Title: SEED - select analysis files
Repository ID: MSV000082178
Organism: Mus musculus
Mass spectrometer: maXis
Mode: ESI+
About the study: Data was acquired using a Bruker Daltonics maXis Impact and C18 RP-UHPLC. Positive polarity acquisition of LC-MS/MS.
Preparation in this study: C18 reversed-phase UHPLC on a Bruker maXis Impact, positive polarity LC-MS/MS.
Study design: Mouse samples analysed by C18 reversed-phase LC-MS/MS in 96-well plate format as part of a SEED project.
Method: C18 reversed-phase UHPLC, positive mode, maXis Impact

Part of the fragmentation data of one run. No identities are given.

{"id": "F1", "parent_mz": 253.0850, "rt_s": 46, "ions": [[136.064, 0.129], [137.046, 1.000], [144.046, 0.065], [149.070, 0.060], [193.062, 0.097], [198.932, 0.116], [216.942, 0.220], [234.952, 0.817], [235.950, 0.084], [236.953, 0.070]]}

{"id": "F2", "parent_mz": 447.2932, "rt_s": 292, "ions": [[107.087, 0.017], [120.082, 0.021], [143.089, 0.020], [239.178, 0.014], [447.294, 1.000]]}

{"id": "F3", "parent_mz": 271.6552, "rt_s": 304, "ions": [[118.040, 0.163], [197.060, 0.308], [213.092, 0.390], [225.056, 0.171], [226.061, 0.364], [237.055, 0.358], [253.049, 0.222], [254.059, 0.295], [269.081, 1.000], [270.085, 0.481]]}

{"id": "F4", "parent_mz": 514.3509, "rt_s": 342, "ions": [[413.240, 0.105], [431.248, 0.237], [447.242, 0.117], [449.260, 0.312], [465.254, 0.469], [466.258, 0.130], [467.268, 0.222], [495.265, 0.109], [512.339, 0.239], [514.354, 1.000]]}

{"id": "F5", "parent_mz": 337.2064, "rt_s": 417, "ions": [[133.101, 0.040], [308.905, 0.063], [319.194, 0.262], [320.200, 0.057], [337.206, 1.000]]}

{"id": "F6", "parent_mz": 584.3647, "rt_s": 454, "ions": [[279.235, 0.152], [531.301, 0.041], [543.333, 0.073], [549.316, 0.040], [559.296, 0.052], [561.350, 1.000], [562.356, 0.345], [563.359, 0.101], [579.362, 0.344], [580.364, 0.123]]}

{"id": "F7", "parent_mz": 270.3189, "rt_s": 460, "ions": [[71.086, 0.154], [85.100, 0.079], [221.928, 0.054], [270.319, 1.000]]}

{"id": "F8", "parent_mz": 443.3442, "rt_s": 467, "ions": [[135.120, 0.052], [149.098, 0.082], [161.134, 0.055], [163.152, 0.062], [215.183, 0.060], [407.330, 0.050], [441.302, 0.108], [443.338, 1.000]]}

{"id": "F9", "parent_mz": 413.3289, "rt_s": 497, "ions": [[95.087, 0.062], [109.103, 0.141], [121.103, 0.100], [147.118, 0.060], [149.136, 0.067], [161.135, 0.108], [191.182, 0.079], [203.187, 0.069], [337.209, 0.082], [413.328, 1.000]]}

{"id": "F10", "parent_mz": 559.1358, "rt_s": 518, "ions": [[223.066, 0.108], [224.069, 0.105], [225.063, 0.156], [227.042, 0.075], [299.064, 0.058], [300.068, 0.054], [301.064, 0.159], [357.073, 0.153], [358.071, 0.070], [559.137, 1.000]]}

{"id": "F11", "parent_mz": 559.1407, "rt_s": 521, "ions": [[223.068, 0.081], [225.049, 0.064], [226.064, 0.052], [285.010, 0.061], [287.011, 0.050], [301.066, 0.113], [357.077, 0.174], [358.075, 0.062], [373.103, 0.051], [559.141, 1.000]]}

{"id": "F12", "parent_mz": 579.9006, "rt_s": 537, "ions": [[87.046, 1.000], [417.252, 0.214], [475.290, 0.214], [559.879, 0.236]]}
